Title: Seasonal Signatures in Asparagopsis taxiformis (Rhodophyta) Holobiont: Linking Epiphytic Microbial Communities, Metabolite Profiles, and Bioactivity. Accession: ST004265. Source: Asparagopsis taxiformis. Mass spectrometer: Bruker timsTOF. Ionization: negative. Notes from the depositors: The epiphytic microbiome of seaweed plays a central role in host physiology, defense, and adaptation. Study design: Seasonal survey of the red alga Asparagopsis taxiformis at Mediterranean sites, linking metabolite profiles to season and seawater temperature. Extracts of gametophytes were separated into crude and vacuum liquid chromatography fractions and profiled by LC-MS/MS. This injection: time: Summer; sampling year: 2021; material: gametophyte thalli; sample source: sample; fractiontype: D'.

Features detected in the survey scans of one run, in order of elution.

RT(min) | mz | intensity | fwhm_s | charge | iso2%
8.86 | 428.3378 | 3.1e3 | 10 | - | -
8.86 | 369.2800 | 1.6e3 | 18 | - | -
8.86 | 127.0014 | 1.5e3 | 11 | - | -
8.88 | 429.3376 | 6.1e3 | 7 | - | -
8.88 | 449.3290 | 3.5e3 | 5 | - | -
8.88 | 116.9726 | 1.1e3 | 16 | - | -
8.91 | 385.3469 | 6.6e3 | 5 | - | -
8.91 | 467.2311 | 4.1e3 | 79 | - | -
8.91 | 220.1468 | 2.6e3 | 10 | - | -
8.91 | 250.7538 | 1.3e3 | 15 | - | -
8.95 | 397.2748 | 2.6e3 | 47 | - | -
8.95 | 377.2481 | 1.4e3 | 5 | - | -
8.97 | 411.0177 | 2.6e3 | 8 | - | -
8.99 | 413.0151 | 5.4e3 | 9 | - | -
8.99 | 172.9580 | 2.3e3 | 80 | - | -
9.02 | 255.9161 | 6.9e3 | 5 | - | -
9.02 | 729.6252 | 6.5e3 | 8 | 1 | -
9.02 | 256.1395 | 6.5e3 | 5 | - | -
9.02 | 256.0771 | 6.1e3 | 5 | - | -
9.02 | 811.4643 | 5.7e3 | 7 | - | -
9.02 | 373.2032 | 5.4e3 | 10 | - | -
9.02 | 337.1580 | 4.8e3 | 7 | - | -
9.02 | 256.8457 | 4.3e3 | 12 | - | -
9.02 | 621.4043 | 4.1e3 | 8 | - | -
9.02 | 475.3459 | 3.9e3 | 6 | - | -
9.02 | 813.4625 | 3.7e3 | 7 | - | -
9.02 | 495.3176 | 3.4e3 | 7 | - | -
9.02 | 411.1697 | 2.6e3 | 14 | - | -
9.02 | 357.1416 | 2.6e3 | 8 | - | -
9.02 | 355.2132 | 2.5e3 | 7 | - | -
9.02 | 293.2489 | 1.9e3 | 13 | - | -
9.02 | 367.1623 | 1.6e3 | 30 | - | -
9.02 | 196.9019 | 1.6e3 | 22 | - | -
9.02 | 648.3109 | 1.3e3 | 23 | - | -
9.05 | 411.2576 | 1.5e3 | 10 | - | -
9.05 | 219.1394 | 1.3e3 | 9 | - | -
9.08 | 658.2773 | 6.0e3 | 20 | 1 | -
9.10 | 672.2930 | 3.6e3 | 16 | - | -
9.10 | 355.3219 | 2.7e3 | 8 | - | -
9.10 | 283.2642 | 2.4e3 | 18 | - | -
